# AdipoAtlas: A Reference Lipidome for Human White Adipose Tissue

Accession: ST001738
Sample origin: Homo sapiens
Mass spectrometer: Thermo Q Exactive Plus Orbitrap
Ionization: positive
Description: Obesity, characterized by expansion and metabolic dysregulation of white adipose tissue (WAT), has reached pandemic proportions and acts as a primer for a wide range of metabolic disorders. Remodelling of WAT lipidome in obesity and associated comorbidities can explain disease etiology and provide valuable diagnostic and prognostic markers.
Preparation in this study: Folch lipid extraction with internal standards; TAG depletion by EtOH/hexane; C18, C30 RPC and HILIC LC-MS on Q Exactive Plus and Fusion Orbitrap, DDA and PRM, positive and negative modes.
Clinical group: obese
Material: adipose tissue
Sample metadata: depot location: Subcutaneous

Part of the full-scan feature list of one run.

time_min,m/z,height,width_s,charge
6.18,556.442,6.9e5,8,1
6.18,528.393,5.6e5,12,-
6.18,184.073,5.6e5,18,-
6.19,146.980,4.0e6,3,-
6.19,273.221,6.3e5,14,1
6.20,512.416,9.6e5,10,1
6.21,214.084,9.1e5,5,-
6.21,121.966,7.2e5,33,-
6.21,308.258,6.7e5,9,1
6.24,372.347,1.3e6,11,1
6.26,306.300,1.2e6,52,-
6.26,333.300,5.8e5,33,-
6.26,548.372,5.3e5,9,2
6.27,468.389,1.6e6,9,1
6.30,289.274,1.5e6,54,-
6.30,498.346,7.0e5,16,-
6.31,104.107,5.7e6,5,-
6.31,141.000,3.6e6,50,-
6.31,214.084,9.8e5,12,-
6.31,518.322,1.9e6,15,1
6.32,159.030,6.6e5,150,-
6.32,353.285,6.1e5,11,-
6.33,424.363,2.2e6,10,1
6.33,526.359,6.8e5,11,-
6.34,217.089,7.5e5,202,-
6.35,330.300,4.2e6,10,1
6.35,352.282,2.9e6,10,-
6.35,103.956,1.4e6,31,-
6.36,426.358,3.4e6,11,1
6.37,504.345,8.9e5,11,2
6.37,344.279,4.8e5,10,1
6.38,380.337,2.9e6,10,1
6.38,366.261,4.9e5,9,1
6.39,363.310,8.9e5,9,1
6.39,423.246,6.1e5,9,1
6.40,482.332,1.2e6,9,2
6.40,303.232,8.0e5,9,1
6.42,214.084,1.0e6,14,-
6.43,177.055,9.7e5,10,-
6.43,325.235,8.2e5,8,-
6.43,336.326,6.3e5,12,1
6.44,336.311,3.8e6,9,1
6.44,102.092,3.0e6,82,-
6.44,319.284,2.2e6,9,1
6.44,460.319,1.0e6,10,2
6.44,379.238,9.4e5,8,1
6.48,118.065,2.1e6,14,-
6.49,292.284,2.8e6,9,1
6.49,438.306,6.4e5,10,2
6.49,484.348,5.6e5,9,2
6.49,320.316,5.0e5,9,1
6.50,275.258,5.7e6,9,1
6.51,462.335,7.1e5,9,2
6.52,118.065,2.0e6,2,-
6.53,439.303,5.6e5,9,-
6.56,105.954,6.3e5,103,-
6.57,358.295,9.8e5,9,-
6.57,440.322,7.8e5,9,2
6.57,367.245,5.9e5,10,-
6.58,551.381,5.5e6,12,1
6.58,619.368,9.1e5,12,-
6.58,567.355,7.6e5,9,-
6.58,770.525,4.9e5,10,1
6.59,528.393,2.7e6,14,-
6.60,214.084,1.0e6,18,-
6.62,199.189,1.5e6,375,1
6.63,102.092,3.0e6,10,-
6.63,531.274,1.4e6,10,1
6.63,548.301,1.1e6,10,-
6.63,544.337,9.4e5,12,-
6.68,146.980,4.3e6,32,-
6.68,366.264,1.3e6,9,-
6.68,487.352,6.7e5,11,1
6.69,352.321,9.9e5,11,1
6.69,371.219,7.5e5,9,1
6.69,394.295,5.7e5,9,1
6.69,350.241,5.6e5,10,-
6.71,349.237,2.5e6,10,-
6.71,364.282,1.9e6,9,1
6.71,324.290,1.8e6,10,1
6.71,287.237,1.8e6,10,1
6.71,360.362,1.3e6,9,1
6.71,730.531,6.7e5,11,1
6.71,774.557,5.2e5,8,-
6.75,118.065,2.1e6,13,-
6.76,214.095,9.4e5,49,-
6.76,302.245,6.6e5,9,1
6.76,686.504,7.4e5,9,1
6.79,351.250,8.3e5,11,-
6.82,146.980,4.4e6,5,-
6.82,642.479,7.8e5,10,1
6.83,214.084,8.7e5,15,-
6.88,255.232,9.3e5,9,1
6.89,159.011,7.2e5,165,-
6.89,214.094,5.8e5,8,-
6.90,103.956,1.4e6,20,-
6.91,100.076,5.6e6,3,-
6.91,102.092,3.2e6,26,-
6.91,598.452,8.9e5,9,-
6.92,421.335,3.9e6,9,-
